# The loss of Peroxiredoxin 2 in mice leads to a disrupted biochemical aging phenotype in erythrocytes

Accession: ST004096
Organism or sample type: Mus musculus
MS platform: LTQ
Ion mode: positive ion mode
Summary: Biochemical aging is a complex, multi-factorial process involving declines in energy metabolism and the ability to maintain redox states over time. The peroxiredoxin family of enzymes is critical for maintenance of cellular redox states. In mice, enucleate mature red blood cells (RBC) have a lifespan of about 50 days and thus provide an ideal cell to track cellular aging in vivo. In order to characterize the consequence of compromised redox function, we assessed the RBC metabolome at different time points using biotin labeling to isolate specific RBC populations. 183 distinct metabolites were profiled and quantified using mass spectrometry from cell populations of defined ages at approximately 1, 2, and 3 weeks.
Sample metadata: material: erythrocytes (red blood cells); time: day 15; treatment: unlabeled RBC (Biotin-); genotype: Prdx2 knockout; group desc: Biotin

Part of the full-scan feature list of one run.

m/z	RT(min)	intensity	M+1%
894.5	4.72	5.3e4	59
947.6	4.72	4.9e4	-
737.7	4.72	4.7e4	-
752.2	4.72	4.6e4	-
548.3	4.72	4.0e4	-
445.3	4.72	3.9e4	-
826.9	4.72	3.1e4	-
578.4	4.72	2.6e4	-
974.2	4.72	2.2e4	-
954.4	4.72	2.2e4	-
701.5	4.72	9.3e3	-
943.3	4.73	6.7e4	-
916.6	4.73	6.7e4	-
730.2	4.73	6.1e4	-
755.6	4.73	5.3e4	63
637.9	4.73	5.3e4	-
982.4	4.73	5.2e4	-
995.1	4.73	4.7e4	-
722.3	4.73	4.2e4	-
581.9	4.73	4.2e4	-
930.7	4.73	4.0e4	91
722.8	4.73	3.8e4	-
733.8	4.73	3.5e4	-
902.8	4.73	3.5e4	-
724.3	4.73	3.1e4	-
579.5	4.73	1.9e4	-
259.5	4.73	1.2e4	-
791.7	4.74	5.8e4	-
890.5	4.74	5.2e4	-
725.2	4.74	4.4e4	-
704.6	4.74	4.3e4	-
734.1	4.74	3.5e4	-
736.0	4.74	2.8e4	-
726.6	4.74	2.8e4	-
349.2	4.74	1.1e4	-
355.6	4.74	9.3e3	-
592.8	4.74	5.1e4	-
964.1	4.74	4.7e4	-
911.5	4.74	4.6e4	74
896.3	4.74	4.6e4	-
489.4	4.74	4.3e4	-
863.7	4.74	4.1e4	-
744.9	4.74	3.7e4	-
431.3	4.74	2.0e4	-
679.8	4.74	1.8e4	-
660.2	4.74	1.5e4	-
589.1	4.74	1.4e4	-
336.9	4.74	1.4e4	-
399.3	4.74	9.7e3	-
843.1	4.75	5.4e4	-
985.5	4.75	4.7e4	-
961.8	4.75	4.7e4	-
703.2	4.75	4.6e4	-
788.3	4.75	4.6e4	-
485.3	4.75	3.0e4	-
744.0	4.75	2.7e4	-
780.9	4.75	2.5e4	-
598.1	4.75	2.2e4	-
281.2	4.75	1.3e4	-
949.3	4.76	5.6e4	-
913.3	4.76	4.7e4	-
866.6	4.76	3.8e4	-
615.3	4.76	3.0e4	-
730.7	4.76	2.6e4	-
606.7	4.76	2.5e4	-
287.2	4.76	1.9e4	-
410.4	4.76	1.1e4	-
383.4	4.76	1.1e4	-
813.3	4.76	6.7e4	-
880.1	4.76	6.3e4	-
953.6	4.76	5.7e4	-
619.0	4.76	5.2e4	-
796.3	4.76	5.1e4	-
809.4	4.76	4.8e4	-
968.5	4.76	3.8e4	-
625.1	4.76	3.4e4	-
711.3	4.76	3.0e4	-
194.1	4.76	2.5e4	-
820.5	4.76	2.4e4	-
908.0	4.77	6.4e4	-
993.7	4.77	6.1e4	-
839.5	4.77	5.7e4	-
772.0	4.77	5.5e4	-
942.8	4.77	5.2e4	-
799.8	4.77	5.1e4	-
975.0	4.77	4.9e4	-
533.4	4.77	4.8e4	-
844.2	4.77	4.6e4	-
818.5	4.77	4.1e4	-
802.4	4.77	4.0e4	-
711.9	4.77	3.0e4	-
740.4	4.77	3.0e4	-
329.3	4.77	1.8e4	-
193.1	4.77	1.7e4	-
513.0	4.77	1.6e4	-
402.5	4.77	1.5e4	-
254.2	4.77	1.4e4	-
902.0	4.78	6.1e4	-
752.6	4.78	5.8e4	-
791.2	4.78	5.8e4	-
992.4	4.78	5.1e4	-
633.1	4.78	4.9e4	-
307.1	4.78	4.1e4	-
948.3	4.78	3.6e4	-
411.7	4.78	1.5e4	-
526.0	4.78	1.3e4	-
269.2	4.78	1.2e4	-
283.2	4.78	1.2e4	-
310.3	4.78	1.1e4	-
171.2	4.78	7.0e4	-
654.4	4.78	7.0e4	-
810.9	4.78	6.9e4	-
188.0	4.78	6.8e4	-
980.8	4.78	6.6e4	-
895.1	4.78	6.3e4	-
943.7	4.78	5.9e4	-
987.2	4.78	5.6e4	-
551.3	4.78	5.0e4	-
723.8	4.78	3.9e4	-
260.0	4.78	2.7e4	-
801.5	4.78	2.3e4	-
990.1	4.79	6.9e4	-
994.4	4.79	6.5e4	-
986.7	4.79	5.9e4	-
927.4	4.79	5.9e4	-
831.4	4.79	5.5e4	-
651.0	4.79	5.0e4	-
817.6	4.79	5.0e4	-
552.8	4.79	4.6e4	-
955.4	4.79	4.5e4	-
558.6	4.79	4.1e4	-
787.0	4.79	3.9e4	-
547.1	4.79	3.5e4	-
686.7	4.80	6.2e4	-
668.9	4.80	6.2e4	-
668.2	4.80	6.2e4	-
947.5	4.80	5.8e4	-
934.7	4.80	5.1e4	-
559.7	4.80	5.0e4	-
831.0	4.80	3.7e4	-
935.3	4.80	2.9e4	-
237.1	4.80	1.0e4	-
569.5	4.80	7.0e4	-
941.2	4.80	6.8e4	-
583.2	4.80	6.7e4	-
951.7	4.80	6.6e4	-
945.3	4.80	6.3e4	-
862.1	4.80	6.2e4	-
272.1	4.80	5.0e4	-
972.5	4.80	4.9e4	57
778.3	4.80	4.6e4	-
255.4	4.80	4.1e4	-
829.3	4.80	4.0e4	-
277.2	4.80	1.9e4	-
336.5	4.80	1.5e4	-
490.4	4.80	1.3e4	-
988.4	4.81	6.9e4	-
961.0	4.81	6.0e4	-
992.8	4.81	5.0e4	-
923.8	4.81	4.9e4	-
830.5	4.81	4.8e4	-
582.2	4.81	3.8e4	-
191.1	4.81	1.3e4	-
592.4	4.82	6.8e4	-
769.4	4.82	6.3e4	-
854.8	4.82	5.1e4	-
966.3	4.82	4.6e4	-
901.4	4.82	4.1e4	-
450.1	4.82	2.3e4	-
724.5	4.82	7.0e4	-
733.4	4.82	6.3e4	-
995.4	4.82	4.7e4	-
519.2	4.82	4.2e4	-
832.3	4.82	3.8e4	-
528.3	4.82	2.6e4	-
327.1	4.82	1.1e4	-
841.4	4.83	6.1e4	-
727.6	4.83	6.1e4	-
815.9	4.83	5.6e4	-
765.9	4.83	4.4e4	-
300.2	4.83	4.4e4	-
737.6	4.83	4.3e4	-
966.9	4.83	3.6e4	-
271.2	4.83	2.4e4	-
356.4	4.83	1.2e4	-
228.2	4.84	7.1e4	-
821.5	4.84	6.2e4	-
556.2	4.84	5.7e4	-
757.3	4.84	5.6e4	-
540.2	4.84	5.3e4	-
784.0	4.84	3.9e4	-
912.3	4.84	2.5e4	-
190.2	4.84	2.1e4	-
308.2	4.84	2.1e4	-
954.7	4.84	6.6e4	-
975.4	4.84	6.5e4	-
553.2	4.84	6.3e4	-
953.2	4.84	6.1e4	-
633.7	4.84	5.5e4	-
830.0	4.84	5.5e4	-
577.5	4.84	3.3e4	-
655.6	4.84	3.2e4	-
965.6	4.84	2.5e4	-
282.3	4.84	1.4e4	-
812.1	4.85	6.0e4	-
992.4	4.85	5.9e4	-
647.5	4.85	5.7e4	-
899.2	4.85	5.3e4	-
792.5	4.85	5.2e4	-
931.4	4.85	5.1e4	89
795.1	4.85	4.1e4	-
569.6	4.85	3.9e4	-
888.6	4.85	3.2e4	-
174.2	4.85	2.8e4	-
945.7	4.85	2.1e4	-
557.7	4.85	1.6e4	-
297.2	4.85	1.0e4	-
810.9	4.86	5.8e4	-
829.0	4.86	5.7e4	-
572.2	4.86	5.2e4	-
800.0	4.86	4.4e4	-
571.0	4.86	1.8e4	-
840.9	4.86	7.1e4	-
983.3	4.86	7.0e4	-
715.5	4.86	6.9e4	-
857.8	4.86	5.8e4	-
859.6	4.86	5.4e4	-
896.8	4.86	5.2e4	-
891.4	4.86	5.0e4	-
844.3	4.86	4.9e4	-
982.5	4.86	4.4e4	-
918.2	4.86	2.9e4	-
176.1	4.86	2.4e4	-
867.2	4.87	6.9e4	-
731.0	4.87	6.3e4	-
858.6	4.87	5.8e4	-
729.8	4.87	5.3e4	-
729.0	4.87	5.2e4	-
878.2	4.87	4.7e4	-
908.9	4.87	4.4e4	-
907.6	4.87	4.1e4	-
846.0	4.87	4.0e4	-
894.5	4.87	3.8e4	-
458.9	4.87	1.4e4	-
328.0	4.87	1.2e4	-
998.9	4.88	7.0e4	-
900.0	4.88	6.5e4	-
843.6	4.88	5.3e4	-
644.2	4.88	4.6e4	-
985.4	4.88	4.4e4	-
772.1	4.88	4.3e4	-
852.3	4.88	4.0e4	-
895.6	4.88	3.8e4	-
935.6	4.88	3.7e4	-
872.2	4.88	3.5e4	-
913.1	4.88	3.2e4	-
924.7	4.88	3.1e4	-
133.1	4.88	2.2e4	-
622.2	4.88	2.0e4	-
651.3	4.88	1.9e4	-
412.0	4.88	1.6e4	-
386.3	4.88	9.2e3	-
755.5	4.88	6.3e4	57
562.2	4.88	5.7e4	-
223.1	4.88	5.0e4	-
835.4	4.88	4.8e4	-
860.8	4.88	4.6e4	-
264.1	4.88	1.1e4	-
986.0	4.89	5.6e4	-
648.3	4.89	5.2e4	-
871.1	4.89	3.1e4	-
663.7	4.89	2.2e4	-
192.1	4.89	1.1e4	-
842.9	4.90	5.7e4	-
901.0	4.90	4.8e4	-
946.0	4.90	4.6e4	-
780.7	4.90	4.5e4	-
990.2	4.90	4.2e4	-
996.7	4.90	4.1e4	97
954.8	4.90	4.0e4	-
828.4	4.90	3.2e4	-
143.2	4.90	1.6e4	-
313.2	4.90	1.4e4	-
132.3	4.90	1.2e4	-
839.3	4.90	7.1e4	-
908.2	4.90	6.1e4	49
751.9	4.90	5.2e4	-
911.7	4.90	5.0e4	-
194.3	4.90	3.1e4	-
411.3	4.90	2.7e4	-
295.4	4.90	1.7e4	-
286.3	4.90	1.7e4	-
488.2	4.90	1.0e4	-
425.4	4.90	1.0e4	-
973.0	4.91	3.7e4	-
979.7	4.91	3.6e4	-
826.5	4.91	3.1e4	-
974.4	4.91	3.0e4	-
331.2	4.91	1.4e4	-
405.1	4.91	1.1e4	-
137.2	4.91	1.1e4	-
820.8	4.92	4.9e4	-
304.2	4.92	4.4e4	-
866.7	4.92	4.2e4	-
766.6	4.92	4.2e4	-
183.2	4.92	3.4e4	-
681.3	4.92	3.4e4	-
927.7	4.92	3.2e4	-
773.8	4.92	2.8e4	-
952.3	4.92	2.8e4	-
760.4	4.92	2.6e4	-
250.1	4.92	2.4e4	-
328.4	4.92	2.4e4	-
607.5	4.92	2.4e4	-
723.0	4.92	2.0e4	-
717.7	4.92	1.8e4	-
403.5	4.92	1.7e4	-
713.5	4.92	1.4e4	-
145.1	4.92	1.3e4	-
317.1	4.92	1.3e4	-
139.1	4.92	1.2e4	-
854.9	4.93	5.4e4	-
843.8	4.93	4.5e4	-
939.1	4.93	4.5e4	-
344.2	4.93	4.4e4	-
835.7	4.93	4.1e4	-
956.8	4.93	4.0e4	-
262.1	4.93	3.8e4	-
968.2	4.93	3.6e4	-
865.8	4.93	2.9e4	-
731.4	4.93	2.2e4	-
899.1	4.93	1.9e4	-
148.3	4.93	1.8e4	-
261.2	4.93	1.6e4	-
320.3	4.93	1.2e4	-
775.2	4.93	4.9e4	-
870.4	4.93	4.6e4	-
958.7	4.93	4.6e4	-
841.3	4.93	3.4e4	-
803.3	4.93	3.1e4	-
503.4	4.93	2.9e4	44
267.2	4.93	2.9e4	-
178.1	4.93	2.9e4	-
784.7	4.93	2.4e4	-
305.3	4.93	2.2e4	-
703.0	4.93	2.1e4	-
184.2	4.93	1.8e4	-
427.2	4.93	1.2e4	-
370.1	4.93	1.1e4	-
586.2	4.94	6.1e4	21
885.3	4.94	5.3e4	-
547.4	4.94	4.7e4	30
921.4	4.94	4.5e4	-
953.3	4.94	4.1e4	-
209.1	4.94	4.0e4	-
779.7	4.94	3.5e4	-
914.0	4.94	3.2e4	-
782.3	4.94	3.1e4	-
810.4	4.94	2.1e4	-
101.2	4.94	1.8e4	-
635.4	4.94	1.7e4	-
980.4	4.94	1.6e4	-
358.1	4.94	1.4e4	-
398.5	4.94	1.2e4	-
790.4	4.95	5.7e4	-
900.5	4.95	5.3e4	-
399.3	4.95	5.0e4	-
911.7	4.95	4.7e4	-
776.1	4.95	4.3e4	-
993.6	4.95	3.7e4	-
591.4	4.95	3.4e4	-
966.2	4.95	3.3e4	-
859.1	4.95	3.3e4	-
361.3	4.95	2.7e4	-
746.4	4.95	2.4e4	-
785.5	4.95	2.3e4	-
893.2	4.95	2.3e4	-
331.1	4.95	2.1e4	-
343.4	4.95	2.0e4	-
740.9	4.95	1.9e4	-
831.1	4.95	1.5e4	-
842.4	4.96	5.9e4	-
825.8	4.96	5.9e4	-
908.7	4.96	4.4e4	-
791.0	4.96	4.0e4	-
411.7	4.96	3.7e4	40
346.0	4.96	3.4e4	-
880.8	4.96	3.4e4	-
946.7	4.96	2.9e4	95
630.3	4.96	2.7e4	-
444.1	4.96	2.5e4	-
153.1	4.96	1.6e4	-
745.2	4.96	1.5e4	-
434.5	4.96	1.1e4	-
824.0	4.96	5.1e4	-
830.5	4.96	4.7e4	-
919.1	4.96	4.1e4	-
929.4	4.96	4.0e4	-
920.2	4.96	3.9e4	-
994.4	4.96	3.8e4	-
